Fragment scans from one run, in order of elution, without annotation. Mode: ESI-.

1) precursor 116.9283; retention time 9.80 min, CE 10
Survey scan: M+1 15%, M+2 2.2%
mass  intensity
52.0259  100
68.9639  87
100.9269  72
98.9701  55
115.0487  55
106.9173  50
116.9323  35
80.9721  32
64.9037  29
102.0214  27
97.0923  26
89.9041  19

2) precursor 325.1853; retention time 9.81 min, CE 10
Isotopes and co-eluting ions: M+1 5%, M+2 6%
mass  intensity
325.1826  100
239.0763  47
73.0924  40
309.7762  14

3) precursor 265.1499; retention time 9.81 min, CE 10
mass  intensity
96.9592  100
156.8877  50
85.4621  36
116.9331  34

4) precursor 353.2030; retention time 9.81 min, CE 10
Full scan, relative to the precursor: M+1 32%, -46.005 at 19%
mass  intensity
174.8616  100
283.8166  32
119.9346  31

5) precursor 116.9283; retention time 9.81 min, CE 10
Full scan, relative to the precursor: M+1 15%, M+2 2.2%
mass  intensity
116.9272  100
99.9250  84
116.9319  24
100.3879  21

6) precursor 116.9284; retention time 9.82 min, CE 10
mass  intensity
116.9287  100
101.9603  28
58.9345  23
86.0413  23
70.0900  21
68.9555  19
109.9986  19
68.0982  17
71.1054  16
91.9822  13
62.9946  11
93.8570  8

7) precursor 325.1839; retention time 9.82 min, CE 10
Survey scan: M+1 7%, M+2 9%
mass  intensity
325.1884  100
250.8701  46
325.1834  40
298.3214  28
183.0197  14
239.0473  11

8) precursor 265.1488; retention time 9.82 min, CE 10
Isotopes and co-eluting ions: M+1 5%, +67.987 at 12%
mass  intensity
96.9613  100

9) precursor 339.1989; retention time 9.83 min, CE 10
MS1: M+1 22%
mass  intensity
183.0172  100
339.1964  96
198.0351  71
102.9475  62
225.0397  62
145.9430  52
138.9074  48
199.8480  31

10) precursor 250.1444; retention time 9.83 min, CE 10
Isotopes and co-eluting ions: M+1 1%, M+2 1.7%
mass  intensity
250.1457  100
234.1195  81
130.5896  41

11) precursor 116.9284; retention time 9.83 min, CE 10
mass  intensity
116.9275  100
99.9269  92

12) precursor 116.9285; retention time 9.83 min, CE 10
mass  intensity
99.9258  100
81.8668  29
97.0586  27
94.9068  26
63.9131  18
82.9989  18
116.9275  13
66.0323  10
104.0478  9
51.9866  8
70.0911  7

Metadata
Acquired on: Waters SYNAPT G2-S
